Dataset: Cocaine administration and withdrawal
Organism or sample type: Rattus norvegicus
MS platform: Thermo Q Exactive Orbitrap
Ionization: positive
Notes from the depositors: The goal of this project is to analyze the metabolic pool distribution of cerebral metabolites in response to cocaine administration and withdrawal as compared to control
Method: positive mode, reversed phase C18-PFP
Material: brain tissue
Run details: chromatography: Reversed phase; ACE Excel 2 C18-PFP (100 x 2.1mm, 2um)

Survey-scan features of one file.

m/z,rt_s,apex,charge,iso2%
725.1,177,6.7e4,-,-
850.6,177,6.3e4,-,-
744.9,177,5.8e4,-,-
586.4,177,5.2e4,-,-
719.2,177,4.5e4,1,-
882.3,177,4.3e4,-,-
663.6,177,4.2e4,-,-
688.7,177,4.1e4,-,-
758.5,177,4.0e4,-,-
941.1,177,3.8e4,1,-
606.3,177,3.6e4,-,-
543.2,177,3.3e4,-,-
630.3,177,3.1e4,-,-
570.5,177,2.7e4,-,-
769.7,177,2.7e4,-,-
601.0,177,1.2e5,1,-
816.8,177,9.7e4,-,-
814.2,177,7.6e4,1,-
652.1,177,6.9e4,-,-
579.8,177,6.8e4,-,-
843.0,177,6.5e4,-,-
653.9,177,6.1e4,-,-
686.3,177,5.7e4,-,-
634.9,177,5.6e4,-,-
816.0,177,5.5e4,-,-
806.7,177,5.4e4,-,-
664.6,177,5.3e4,-,-
869.0,177,5.0e4,1,-
645.2,177,5.0e4,-,-
607.5,177,4.7e4,-,-
886.0,177,3.8e4,-,-
738.7,177,3.6e4,-,-
744.6,177,3.5e4,-,-
490.3,177,3.2e4,-,-
113.2,177,2.8e4,-,-
564.6,177,2.8e4,-,-
903.4,177,2.8e4,-,-
851.0,178,1.1e5,-,-
722.4,178,6.2e4,-,-
758.0,178,4.8e4,-,-
798.0,178,4.6e4,-,-
735.4,178,4.6e4,-,-
809.7,178,4.4e4,-,-
644.1,178,3.7e4,-,-
911.5,178,3.1e4,1,-
670.2,178,2.9e4,-,-
632.8,178,1.1e5,1,-
696.8,178,4.4e4,-,-
685.0,178,3.8e4,-,-
840.4,178,3.3e4,-,-
643.3,178,3.3e4,-,-
587.0,178,3.2e4,-,-
977.2,178,3.1e4,-,-
610.3,178,6.3e4,-,-
716.2,178,4.9e4,-,-
632.2,178,4.3e4,-,-
748.5,178,3.5e4,-,-
644.3,178,2.9e4,-,-
243.2,178,2.8e4,-,-
111.2,178,2.7e4,-,-
637.3,179,9.1e4,-,-
708.4,179,7.5e4,-,-
650.8,179,5.6e4,-,-
695.9,179,5.2e4,-,-
568.7,179,3.6e4,-,-
700.7,179,3.1e4,-,-
927.9,179,2.8e4,-,-
207.0,179,2.7e4,-,-
216.2,179,9.3e4,-,-
279.3,179,7.1e4,-,-
789.2,179,6.6e4,-,-
812.3,179,5.6e4,-,-
280.3,179,5.2e4,-,-
711.5,179,5.1e4,-,-
866.2,179,4.4e4,-,-
943.3,179,3.8e4,-,-
874.4,179,3.5e4,-,-
791.2,179,3.4e4,-,-
725.9,179,3.2e4,-,-
699.4,179,3.2e4,-,-
764.4,179,2.9e4,-,-
830.5,179,2.7e4,-,-
793.5,180,1.1e5,-,-
608.4,180,9.9e4,-,-
841.3,180,7.4e4,-,-
740.1,180,7.3e4,-,-
607.1,180,7.2e4,-,-
636.7,180,6.9e4,-,-
710.1,180,6.4e4,-,-
627.5,180,5.1e4,-,-
768.4,180,4.2e4,-,-
653.6,180,4.0e4,-,-
948.0,180,3.2e4,1,-
845.1,180,3.1e4,-,-
828.2,180,3.1e4,-,-
840.1,180,3.0e4,-,-
317.2,180,2.9e4,-,-
871.6,180,2.8e4,-,-
511.3,180,2.6e4,-,-
728.5,180,1.1e5,-,-
628.6,180,6.9e4,-,-
766.1,180,6.2e4,-,-
837.7,180,5.9e4,-,-
692.3,180,4.5e4,-,-
611.2,180,4.3e4,-,-
684.7,180,4.1e4,-,-
869.5,180,3.7e4,-,-
225.2,180,3.5e4,-,-
756.6,180,3.5e4,-,-
836.8,180,3.5e4,-,-
664.0,180,3.1e4,-,-
735.3,180,3.1e4,-,-
346.2,180,7.4e4,-,-
347.3,180,5.0e4,-,-
614.2,180,5.0e4,-,-
807.9,180,5.0e4,-,-
623.1,180,3.5e4,-,-
630.8,180,3.5e4,-,-
954.3,180,3.4e4,-,-
584.5,180,3.2e4,-,-
348.3,180,2.9e4,-,-
986.7,180,2.9e4,-,-
462.2,180,2.8e4,-,-
797.1,180,2.7e4,-,-
793.0,181,7.5e4,-,-
211.2,181,6.0e4,-,-
807.2,181,4.9e4,-,-
858.6,181,4.0e4,-,-
131.2,181,3.8e4,-,-
349.2,181,3.1e4,-,-
832.8,181,2.9e4,-,-
897.6,181,8.2e4,1,-
769.8,181,6.3e4,-,-
938.4,181,5.3e4,-,-
765.2,181,5.2e4,-,-
812.6,181,4.4e4,-,-
782.4,181,3.8e4,-,-
680.9,181,3.8e4,-,-
715.3,181,3.0e4,-,-
983.1,181,2.9e4,-,-
503.2,181,2.9e4,-,-
678.7,182,9.8e4,-,-
787.7,182,6.7e4,-,-
707.5,182,5.4e4,-,-
772.6,182,5.1e4,-,-
576.6,182,4.9e4,-,-
649.8,182,4.4e4,-,-
805.5,182,4.4e4,-,-
358.3,182,4.4e4,1,-
756.1,182,4.3e4,-,-
693.2,182,3.5e4,-,-
853.9,182,3.3e4,-,-
703.9,182,3.2e4,-,-
972.5,182,7.9e4,-,-
799.4,182,6.7e4,-,-
779.5,182,6.1e4,-,-
780.5,182,5.9e4,-,-
760.4,182,5.9e4,-,-
666.3,182,5.6e4,-,-
906.9,182,4.1e4,-,-
757.0,182,4.0e4,-,-
686.6,182,4.0e4,-,-
820.1,182,3.9e4,-,-
613.2,182,3.5e4,-,-
713.5,182,3.4e4,-,-
998.7,182,3.0e4,-,-
747.6,182,3.0e4,-,-
94.4,182,2.9e4,-,-
854.9,182,1.0e5,-,-
766.9,182,1.0e5,-,-
811.3,182,8.7e4,-,-
778.0,182,8.6e4,-,-
720.3,182,7.0e4,-,-
550.4,182,5.5e4,-,-
616.3,182,5.1e4,-,-
821.1,182,4.5e4,-,-
823.3,182,4.5e4,-,-
332.3,182,3.8e4,-,-
789.6,182,3.8e4,-,-
861.5,182,3.4e4,-,-
965.9,182,3.1e4,-,-
833.9,182,3.0e4,-,-
980.8,183,1.2e5,-,-
776.9,183,5.0e4,-,-
579.2,183,4.1e4,1,-
787.1,183,3.5e4,-,-
264.2,183,3.0e4,-,-
712.3,183,2.9e4,-,-
411.5,183,2.9e4,-,-
642.5,183,5.2e4,-,-
473.5,183,4.5e4,-,-
604.1,183,4.4e4,-,-
232.1,183,3.6e4,-,-
867.4,183,3.4e4,-,-
601.8,183,2.7e4,-,-
795.0,184,9.4e4,-,-
788.4,184,9.1e4,-,-
764.1,184,6.6e4,-,-
768.5,184,5.2e4,-,-
481.4,184,4.0e4,-,-
